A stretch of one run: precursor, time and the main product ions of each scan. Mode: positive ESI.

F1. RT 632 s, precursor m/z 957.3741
Ion m/z | intensity
:-: | :-:
59.0635 | 1.00
291.2298 | 0.40
369.3506 | 0.50
631.5231 | 0.26
656.5255 | 0.27
921.2812 | 0.42
938.8721 | 0.32
939.7510 | 0.56
939.7856 | 0.48
939.8657 | 0.32
940.7269 | 0.27
940.7578 | 0.24
940.7839 | 0.93
940.8119 | 0.32

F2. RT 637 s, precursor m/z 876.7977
Ion m/z | intensity
:-: | :-:
265.2524 | 0.08
575.5001 | 0.26
577.5137 | 1.00
578.5248 | 0.06
578.8854 | 0.05
579.0891 | 0.10
579.2772 | 0.05
579.5273 | 0.19
603.5292 | 0.90
605.5411 | 0.07
859.7703 | 0.18
873.9788 | 0.07
876.7935 | 0.58

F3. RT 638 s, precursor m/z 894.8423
Ion m/z | intensity
:-: | :-:
88.1128 | 0.17
324.0893 | 0.01
552.4924 | 0.01
577.3597 | 0.02
578.5109 | 0.03
595.3863 | 0.01
829.6249 | 0.02
829.6832 | 0.01
847.6741 | 0.04
859.6847 | 0.02
859.7219 | 0.04
876.7164 | 0.01
877.7064 | 0.02
894.8399 | 1.00

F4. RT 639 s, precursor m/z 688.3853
Ion m/z | intensity
:-: | :-:
343.0198 | 0.09
369.3502 | 1.00
370.3570 | 0.05
370.3901 | 0.09
431.0891 | 0.07
671.4071 | 0.04
671.5753 | 0.12

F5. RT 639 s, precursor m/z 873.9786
Ion m/z | intensity
:-: | :-:
161.1317 | 0.12
245.2193 | 0.09
273.2602 | 0.10
287.2794 | 0.09
313.2847 | 0.10
369.3531 | 1.00
575.5057 | 0.35
576.5126 | 0.27
577.5098 | 0.08
599.4883 | 0.15
600.5153 | 0.14
601.5186 | 0.20
786.6036 | 0.21
856.7660 | 0.09

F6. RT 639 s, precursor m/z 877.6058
Ion m/z | intensity
:-: | :-:
265.2535 | 0.04
575.5034 | 0.23
576.5066 | 0.39
577.5172 | 0.86
578.5200 | 1.00
579.5331 | 0.23
580.5367 | 0.37
603.5331 | 0.65
604.5366 | 0.89
606.5508 | 0.04
860.7771 | 0.13
874.9808 | 0.06

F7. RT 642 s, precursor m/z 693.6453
Ion m/z | intensity
:-: | :-:
305.2489 | 0.06
306.2502 | 0.05
369.3503 | 0.23
370.3546 | 0.78
371.3580 | 1.00
372.3623 | 0.40
676.6066 | 0.12

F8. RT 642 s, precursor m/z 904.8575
Ion m/z | intensity
:-: | :-:
575.5020 | 0.10
576.5026 | 0.07
577.5095 | 0.08
579.5228 | 0.05
601.5158 | 0.15
602.5211 | 0.49
603.5264 | 0.75
604.5362 | 0.80
605.5403 | 1.00
606.5517 | 0.45
607.5562 | 0.55
630.5508 | 0.10
631.5571 | 0.18
887.7933 | 0.22

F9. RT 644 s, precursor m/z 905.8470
Ion m/z | intensity
:-: | :-:
575.5005 | 0.24
576.5059 | 0.30
578.5173 | 0.13
601.5218 | 0.21
602.5233 | 0.26
603.5276 | 0.73
604.5314 | 0.73
605.5419 | 0.88
606.5450 | 1.00
607.5576 | 0.43
608.5612 | 0.44
631.5599 | 0.24
632.5627 | 0.35
888.7981 | 0.18

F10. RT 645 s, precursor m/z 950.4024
Ion m/z | intensity
:-: | :-:
577.5211 | 0.04
599.4913 | 0.03
601.5127 | 0.04
605.5620 | 0.03
613.8911 | 0.21
614.8936 | 0.04
627.5344 | 0.02
629.5540 | 0.02
629.5937 | 0.03
631.5682 | 0.06
644.9413 | 0.04
645.9442 | 0.47
646.6457 | 0.03
950.4062 | 1.00

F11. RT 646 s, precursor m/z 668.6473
Ion m/z | intensity
:-: | :-:
369.3522 | 0.41
370.3555 | 1.00
371.3589 | 0.71

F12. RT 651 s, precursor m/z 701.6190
Ion m/z | intensity
:-: | :-:
161.1355 | 0.02
189.1618 | 0.02
285.2581 | 0.01
299.2707 | 0.01
305.2503 | 0.03
329.3171 | 0.01
333.2033 | 0.04
369.3462 | 0.05
385.3078 | 0.05
397.3039 | 0.02
397.3810 | 0.17
573.5310 | 0.03
684.4794 | 0.03
701.6157 | 1.00

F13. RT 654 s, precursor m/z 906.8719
Ion m/z | intensity
:-: | :-:
576.4995 | 0.08
577.5154 | 0.37
578.5176 | 0.11
579.5208 | 0.11
603.5317 | 0.24
604.5359 | 0.70
605.5403 | 0.97
606.5504 | 0.70
607.5563 | 1.00
608.5652 | 0.24
609.5688 | 0.26
632.5635 | 0.15
633.5744 | 0.38
889.8107 | 0.06

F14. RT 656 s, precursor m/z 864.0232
Ion m/z | intensity
:-: | :-:
562.5228 | 0.09
563.5425 | 0.59
564.5413 | 1.00
565.5503 | 0.13
566.5508 | 0.16
576.5062 | 0.07
577.5167 | 0.09
578.5090 | 0.16
578.5302 | 0.07
589.5525 | 0.25
590.5578 | 0.51
603.4977 | 0.07
604.5417 | 0.10
846.7936 | 0.31

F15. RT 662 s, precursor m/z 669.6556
Ion m/z | intensity
:-: | :-:
369.3509 | 0.73
370.3548 | 1.00

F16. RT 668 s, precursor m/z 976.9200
Ion m/z | intensity
:-: | :-:
88.1130 | 0.11
369.3653 | 0.01
673.6131 | 0.01
857.7319 | 0.02
899.9423 | 0.01
941.9863 | 0.02
958.7198 | 0.01
959.9437 | 0.01
976.9161 | 1.00

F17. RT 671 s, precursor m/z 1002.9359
Ion m/z | intensity
:-: | :-:
88.1129 | 0.11
369.3494 | 0.01
661.6155 | 0.03
685.6132 | 0.01
687.6251 | 0.01
943.8000 | 0.02
949.9821 | 0.02
961.8044 | 0.04
967.9639 | 0.04
967.9944 | 0.01
968.0372 | 0.03
985.9811 | 0.01
986.0676 | 0.01
1002.9348 | 1.00

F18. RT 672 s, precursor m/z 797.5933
Ion m/z | intensity
:-: | :-:
184.0744 | 0.04
309.2102 | 0.07
327.2182 | 0.10
368.2374 | 0.04
369.2317 | 0.20
369.3505 | 1.00
387.2336 | 0.05
737.5670 | 0.92
755.5709 | 0.11
755.5966 | 0.36
797.6006 | 0.96

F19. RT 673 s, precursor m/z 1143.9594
Ion m/z | intensity
:-: | :-:
369.3575 | 0.11
370.3473 | 0.07
429.3721 | 0.14
430.3752 | 0.09
445.3651 | 0.92
446.3689 | 0.55
740.5942 | 0.08
846.7808 | 0.07
1108.9186 | 0.40
1108.9813 | 0.14
1125.9156 | 0.08
1125.9647 | 0.09
1126.9391 | 1.00
1143.9691 | 0.87

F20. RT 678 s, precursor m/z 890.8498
Ion m/z | intensity
:-: | :-:
575.4999 | 0.13
589.5553 | 0.19
591.5673 | 0.26
593.5853 | 0.90
603.5228 | 0.04
617.5826 | 0.70
619.6029 | 0.05
855.9090 | 0.10
873.8145 | 0.13
873.8537 | 0.05
890.8478 | 1.00

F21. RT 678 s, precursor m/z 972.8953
Ion m/z | intensity
:-: | :-:
573.4822 | 0.02
601.5155 | 0.17
603.5264 | 0.01
673.6070 | 0.16
675.6232 | 0.20
677.6423 | 0.01
699.6235 | 0.02
701.6428 | 0.01
937.8538 | 0.01
955.8610 | 0.03
972.8890 | 1.00

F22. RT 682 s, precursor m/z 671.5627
Ion m/z | intensity
:-: | :-:
369.3511 | 0.97
370.3532 | 1.00
397.3787 | 0.09
398.3856 | 0.06
671.5696 | 0.06

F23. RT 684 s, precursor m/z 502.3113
Ion m/z | intensity
:-: | :-:
88.1140 | 0.52
369.3456 | 0.07
467.3790 | 0.04
502.3163 | 1.00

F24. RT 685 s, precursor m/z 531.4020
Ion m/z | intensity
:-: | :-:
105.0030 | 0.10
165.0892 | 0.03
165.0996 | 0.03
345.2137 | 0.02
531.4056 | 1.00

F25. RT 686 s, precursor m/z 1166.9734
Ion m/z | intensity
:-: | :-:
429.3725 | 1.00
445.3653 | 0.75
1131.9073 | 0.04
1131.9329 | 0.06
1149.9468 | 0.14
1166.9586 | 0.47

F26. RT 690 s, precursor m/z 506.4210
Ion m/z | intensity
:-: | :-:
88.1138 | 0.21
102.1257 | 0.06
116.1140 | 0.06
116.1437 | 1.00
506.4208 | 0.07

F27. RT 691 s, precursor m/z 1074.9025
Ion m/z | intensity
:-: | :-:
161.0959 | 0.05
203.1066 | 0.11
369.3489 | 0.05
473.3960 | 0.23
529.4594 | 0.62
545.4525 | 0.16
757.5488 | 0.03
775.5554 | 0.02
997.7929 | 0.19
1027.8292 | 0.18
1057.8763 | 0.05
1074.9065 | 1.00

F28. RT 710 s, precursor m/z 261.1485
Ion m/z | intensity
:-: | :-:
98.9748 | 1.00
99.9807 | 0.42
140.0004 | 0.11
141.0066 | 0.19
141.0405 | 0.12
158.9949 | 0.40
159.0340 | 0.41
159.9960 | 0.27
160.0331 | 0.16
200.0540 | 0.13
201.0305 | 0.40
201.0662 | 0.11
201.0999 | 0.21
242.9845 | 0.10

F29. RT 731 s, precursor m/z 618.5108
Ion m/z | intensity
:-: | :-:
88.1125 | 0.23
102.1290 | 0.03
228.2675 | 0.09
618.5138 | 1.00

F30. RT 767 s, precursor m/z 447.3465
Ion m/z | intensity
:-: | :-:
102.1291 | 0.10
149.0228 | 1.00
167.0336 | 0.18
289.1765 | 0.07
307.1957 | 0.12
308.9910 | 0.13
327.0051 | 0.08
333.2970 | 0.23
343.0047 | 0.19
350.3297 | 0.09
365.1384 | 0.10
387.0211 | 0.07
406.3164 | 0.14
447.3495 | 0.84

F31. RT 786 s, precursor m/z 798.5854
Ion m/z | intensity
:-: | :-:
149.0234 | 0.19
167.0341 | 0.07
261.1476 | 0.04
279.1589 | 0.09
391.2838 | 1.00
798.5868 | 0.27

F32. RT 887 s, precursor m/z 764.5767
Ion m/z | intensity
:-: | :-:
102.1287 | 0.12
184.0726 | 0.02
579.5355 | 0.13
617.1813 | 0.03
764.5708 | 1.00

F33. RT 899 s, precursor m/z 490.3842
Ion m/z | intensity
:-: | :-:
83.0879 | 0.05
88.1135 | 0.07
100.1129 | 0.49
371.2426 | 0.77
455.3375 | 0.06
473.2933 | 0.05
490.3878 | 1.00

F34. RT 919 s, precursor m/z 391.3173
Ion m/z | intensity
:-: | :-:
149.0236 | 1.00
167.0338 | 0.13
279.1583 | 0.07

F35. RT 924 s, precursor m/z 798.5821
Ion m/z | intensity
:-: | :-:
149.0228 | 0.18
167.0337 | 0.07
261.1485 | 0.04
279.1588 | 0.08
391.2826 | 1.00
798.5857 | 0.21

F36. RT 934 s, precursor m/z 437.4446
Ion m/z | intensity
:-: | :-:
59.0636 | 0.09
88.1134 | 0.95
149.0235 | 0.10
256.9644 | 1.00
274.9724 | 0.25
316.9844 | 0.11
334.9953 | 0.07
350.3387 | 0.09
377.1955 | 0.15
377.2450 | 0.14
392.2922 | 0.06
395.1310 | 0.07
420.3158 | 0.24
437.4431 | 0.68

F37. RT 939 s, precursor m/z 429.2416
Ion m/z | intensity
:-: | :-:
88.1139 | 0.03
89.1162 | 0.01
102.1273 | 0.04
165.0893 | 0.03
350.8728 | 0.01
368.9527 | 0.02
369.1920 | 0.07
371.1600 | 0.02
383.3318 | 0.19
429.2399 | 1.00

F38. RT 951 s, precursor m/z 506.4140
Ion m/z | intensity
:-: | :-:
88.1137 | 0.32
102.1267 | 0.06
116.1435 | 1.00
506.4211 | 0.47

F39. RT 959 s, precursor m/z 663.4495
Ion m/z | intensity
:-: | :-:
102.1266 | 0.01
273.1571 | 0.02
383.1360 | 0.02
439.2019 | 0.06
495.2651 | 0.16
551.3342 | 0.18
562.3978 | 0.10
576.4112 | 0.12
607.3915 | 0.23
663.4516 | 1.00

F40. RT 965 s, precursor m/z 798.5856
Ion m/z | intensity
:-: | :-:
149.0229 | 0.18
167.0342 | 0.06
279.1585 | 0.08
391.2831 | 1.00
798.5861 | 0.18

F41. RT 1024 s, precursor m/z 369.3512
Ion m/z | intensity
:-: | :-:
147.1153 | 0.04
161.1328 | 0.05
164.9529 | 0.29
182.9644 | 0.10
192.9596 | 0.11
221.0069 | 0.06
266.9787 | 1.00
311.1268 | 0.06
369.3503 | 0.66

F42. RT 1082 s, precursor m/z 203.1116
Ion m/z | intensity
:-: | :-:
82.9995 | 0.56
84.0021 | 0.06
101.0081 | 1.00
101.9548 | 0.09
119.0209 | 0.23
126.0609 | 0.08
140.1161 | 0.06
143.0193 | 0.30
143.0311 | 0.09
143.0547 | 0.52
161.0299 | 0.10
161.0404 | 0.06
161.0665 | 0.26
203.1142 | 0.41

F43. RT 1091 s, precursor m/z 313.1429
Ion m/z | intensity
:-: | :-:
91.0550 | 0.75
149.0224 | 1.00
205.0868 | 0.35
210.9308 | 0.04
239.0759 | 0.05
270.9074 | 0.05
294.9284 | 0.06
295.2344 | 0.11
313.1456 | 0.43

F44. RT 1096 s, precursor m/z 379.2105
Ion m/z | intensity
:-: | :-:
149.0234 | 0.19
154.9324 | 0.10
172.9411 | 0.19
214.9543 | 1.00
232.9623 | 0.23
256.9637 | 0.33
257.0001 | 0.12
258.9449 | 0.16
258.9655 | 0.15
274.9037 | 0.08
274.9741 | 0.11
275.0109 | 0.17
316.8972 | 0.11
360.9511 | 0.09

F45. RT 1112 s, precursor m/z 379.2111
Ion m/z | intensity
:-: | :-:
149.0234 | 0.15
154.9314 | 0.06
172.9433 | 0.16
196.9441 | 0.08
214.9537 | 1.00
232.9636 | 0.17
256.9644 | 0.26
256.9986 | 0.08
258.9592 | 0.26
274.9742 | 0.07
275.0114 | 0.11
276.9734 | 0.05
319.0013 | 0.09

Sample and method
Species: Rattus norvegicus
Genotype: low capacity runner
Treatment: caloric restriction 40%
Material: plasma
Feeding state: Fed
Method: reversed phase LC-QTOF
Time: 52 weeks of diet
Title: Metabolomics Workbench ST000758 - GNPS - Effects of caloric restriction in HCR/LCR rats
